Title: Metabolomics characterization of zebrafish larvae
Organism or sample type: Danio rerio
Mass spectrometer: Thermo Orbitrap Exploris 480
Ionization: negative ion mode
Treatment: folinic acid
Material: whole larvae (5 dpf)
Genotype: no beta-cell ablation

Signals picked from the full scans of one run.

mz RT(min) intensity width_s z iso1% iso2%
334.880 7.44 4.0e5 7 - - -
246.073 7.44 3.4e5 3 - - -
413.015 7.44 3.4e5 3 - - -
287.129 7.44 3.3e5 3 - - -
723.912 7.44 3.2e5 4 - - -
243.099 7.44 3.1e5 3 - - -
294.928 7.44 2.9e5 7 - - -
241.012 7.44 2.8e5 3 - - -
247.057 7.44 2.6e5 3 - - -
572.114 7.44 2.6e5 3 - - -
868.094 7.44 2.4e5 3 - - -
289.010 7.44 2.4e5 4 - - -
333.109 7.44 2.3e5 3 - - -
236.903 7.44 2.3e5 12 - - -
432.089 7.44 2.3e5 3 - - -
382.114 7.44 2.3e5 6 - - -
247.094 7.44 2.2e5 3 - - -
688.146 7.44 2.1e5 3 - - -
364.032 7.44 2.1e5 3 - - -
402.011 7.44 2.0e5 3 - - -
769.115 7.44 2.0e5 4 - - -
274.104 7.44 1.9e5 3 - - -
595.066 7.44 1.8e5 3 - - -
480.091 7.44 1.6e5 3 - - -
198.918 7.44 1.4e5 3 - - -
269.063 7.44 1.3e5 3 - - -
233.078 7.45 5.5e5 3 - - -
689.149 7.45 4.6e5 4 - - -
442.017 7.45 4.4e5 5 - - -
318.143 7.45 3.6e5 4 - - -
377.069 7.45 3.3e5 3 - - -
276.937 7.45 2.9e5 4 - - -
314.893 7.45 2.8e5 5 - - -
260.089 7.45 2.7e5 5 - - -
232.902 7.45 2.7e5 9 - - -
254.123 7.45 2.6e5 3 - - -
176.944 7.45 2.5e5 5 - - -
167.021 7.45 2.2e5 3 - - -
175.946 7.45 2.1e5 5 - - -
367.955 7.45 1.9e5 3 - - -
321.087 7.45 1.8e5 3 - - -
80.002 7.45 1.2e5 3 - - -
275.017 7.45 1.1e5 3 - - -
227.104 7.46 5.7e5 5 - - -
540.053 7.46 5.6e5 3 - - -
198.983 7.46 4.7e5 6 - - -
217.083 7.46 4.2e5 5 - - -
238.981 7.46 3.1e5 5 - - -
254.959 7.46 2.7e5 5 - - -
178.973 7.46 2.4e5 10 - - -
415.047 7.46 1.9e5 4 - - -
305.974 7.46 1.8e5 3 - - -
361.953 7.46 1.6e5 4 - - -
201.040 7.46 1.4e5 5 - - -
130.087 7.46 7.9e4 17 - - -
209.030 7.47 4.0e5 7 - - -
219.023 7.47 3.4e5 5 - - -
319.973 7.47 2.9e5 4 - - -
240.107 7.47 1.9e5 3 - - -
327.940 7.47 1.8e5 3 - - -
527.957 7.47 1.4e5 3 - - -
144.049 7.47 1.2e5 5 - - -
457.036 7.47 1.0e5 5 - - -
300.995 7.47 1.0e5 7 - - -
627.934 7.47 1.0e5 3 - - -
516.973 7.48 6.0e5 5 2 39 -
264.474 7.48 3.1e5 5 - - -
264.039 7.48 2.9e5 5 - - -
320.453 7.48 2.8e5 4 - - -
520.004 7.48 2.8e5 5 - - -
302.452 7.48 2.8e5 4 2 27 -
270.985 7.48 2.6e5 5 - - -
294.485 7.48 2.4e5 4 - - -
565.961 7.48 2.0e5 3 - - -
532.446 7.48 1.8e5 3 - - -
191.067 7.48 1.6e5 3 - - -
445.097 7.48 1.3e5 4 - - -
278.950 7.48 1.2e5 5 - - -
280.451 7.48 1.1e5 3 - - -
337.054 7.48 9.8e4 3 - - -
205.035 7.48 9.4e4 15 - - -
411.109 7.48 9.2e4 3 - - -
641.915 7.48 9.1e4 3 - - -
224.966 7.48 8.6e4 3 - - -
240.943 7.48 7.5e4 4 - - -
154.975 7.48 7.4e4 5 - - -
85.030 7.48 7.2e4 25 - - -
196.895 7.49 5.9e5 7 - - -
292.488 7.49 5.2e5 5 2 18 -
301.475 7.49 4.4e5 5 - - -
172.958 7.49 2.4e5 6 - - -
202.987 7.49 2.3e5 13 - - -
338.988 7.49 1.7e5 7 - - -
169.995 7.49 1.5e5 10 - - -
329.938 7.49 1.4e5 4 - - -
300.455 7.49 1.3e5 5 - - -
301.033 7.49 1.3e5 6 - - -
524.482 7.49 1.2e5 4 - - -
313.965 7.49 1.2e5 3 - - -
735.170 7.49 1.1e5 3 - - -
280.950 7.49 1.0e5 3 - - -
272.089 7.49 8.3e4 5 - - -
651.209 7.49 6.1e4 3 - - -
164.957 7.49 5.4e4 9 - - -
201.026 7.50 5.4e5 11 - - -
311.080 7.50 4.5e5 3 - - -
635.188 7.50 3.5e5 4 - - -
445.053 7.50 3.3e5 5 - - -
639.191 7.50 3.1e5 5 - - -
165.040 7.50 3.1e5 9 - - -
312.083 7.50 2.8e5 5 - - -
569.551 7.50 2.4e5 3 2 42 -
709.121 7.50 2.1e5 3 - - -
196.994 7.50 2.1e5 5 - - -
166.995 7.50 2.0e5 11 - - -
202.120 7.50 1.9e5 8 - - -
316.589 7.50 1.8e5 3 - - -
638.189 7.50 1.7e5 4 - - -
312.579 7.50 1.7e5 3 - - -
147.030 7.50 1.7e5 23 - - -
582.576 7.50 1.7e5 4 - - -
316.053 7.50 1.7e5 3 - - -
252.924 7.50 1.2e5 9 - - -
310.578 7.50 1.2e5 3 - - -
129.019 7.50 1.2e5 15 - - -
174.954 7.50 1.1e5 3 - - -
207.015 7.50 1.0e5 7 - - -
158.939 7.50 1.0e5 12 - - -
618.540 7.50 1.0e5 3 - - -
634.185 7.50 9.0e4 3 - - -
543.943 7.50 8.9e4 4 - - -
631.565 7.50 7.4e4 3 - - -
191.011 7.50 7.1e4 7 - - -
283.105 7.50 7.0e4 5 - - -
171.066 7.50 6.5e4 4 - - -
111.009 7.51 5.5e5 10 - - -
212.085 7.51 4.0e5 4 - - -
310.003 7.51 3.4e5 3 2 21 -
87.009 7.51 2.1e5 26 - - -
623.166 7.51 2.0e5 5 - - -
171.030 7.51 1.8e5 7 - - -
159.077 7.51 1.7e5 8 - - -
269.089 7.51 1.7e5 5 - - -
187.010 7.51 1.6e5 9 - - -
163.025 7.51 1.6e5 8 - - -
75.009 7.51 1.2e5 36 - - -
136.024 7.51 1.1e5 20 - - -
176.949 7.51 8.2e4 9 - - -
573.964 7.51 7.2e4 4 - - -
223.046 7.51 7.2e4 8 - - -
182.085 7.51 6.0e4 50 - - -
205.061 7.51 6.0e4 5 - - -
275.125 7.53 4.7e5 5 - - -
121.033 7.53 1.7e5 18 - - -
307.999 7.53 1.2e5 5 - - -
190.024 7.53 8.0e4 3 - - -
188.035 7.53 7.8e4 5 - - -
347.121 7.53 6.5e4 4 - - -
886.211 7.54 3.2e5 2 - - -
251.962 7.54 2.9e5 6 - - -
91.044 7.54 1.5e5 5 - - -
166.094 7.54 1.3e5 4 - - -
659.027 7.54 1.1e5 5 - - -
492.982 7.54 9.6e4 5 - - -
337.082 7.54 9.4e4 4 - - -
527.971 7.54 8.0e4 10 - - -
480.135 7.54 7.4e4 3 - - -
306.462 7.54 6.9e4 7 - - -
478.004 7.54 6.8e4 4 - - -
359.108 7.54 5.8e4 3 - - -
289.961 7.54 5.4e4 4 - - -
166.088 7.55 5.8e5 4 - - -
273.465 7.55 5.4e5 6 2 27 -
350.107 7.55 5.1e5 4 - - -
189.052 7.55 2.8e5 5 - - -
265.068 7.55 2.5e5 3 - - -
271.070 7.55 2.5e5 6 1 24 -
120.032 7.55 2.4e5 3 - - -
278.976 7.55 1.9e5 5 - - -
281.972 7.55 1.6e5 5 - - -
886.366 7.55 1.5e5 4 - - -
291.168 7.55 1.2e5 4 - - -
165.085 7.55 1.0e5 4 - - -
349.104 7.55 1.0e5 4 - - -
261.132 7.55 1.0e5 3 - - -
274.464 7.55 9.9e4 4 2 49 -
250.021 7.55 9.6e4 3 - - -
262.467 7.55 7.3e4 4 - - -
212.065 7.55 7.2e4 4 - - -
301.108 7.55 6.1e4 5 - - -
131.059 7.55 5.9e4 3 - - -
240.977 7.56 3.4e5 6 - - -
300.950 7.56 2.3e5 6 2 25 -
220.119 7.56 2.3e5 5 - - -
365.135 7.56 1.8e5 5 - - -
203.104 7.56 1.5e5 5 - - -
258.075 7.56 1.5e5 5 - - -
206.103 7.56 1.4e5 5 - - -
321.060 7.56 1.4e5 10 - - -
885.980 7.56 1.3e5 7 - - -
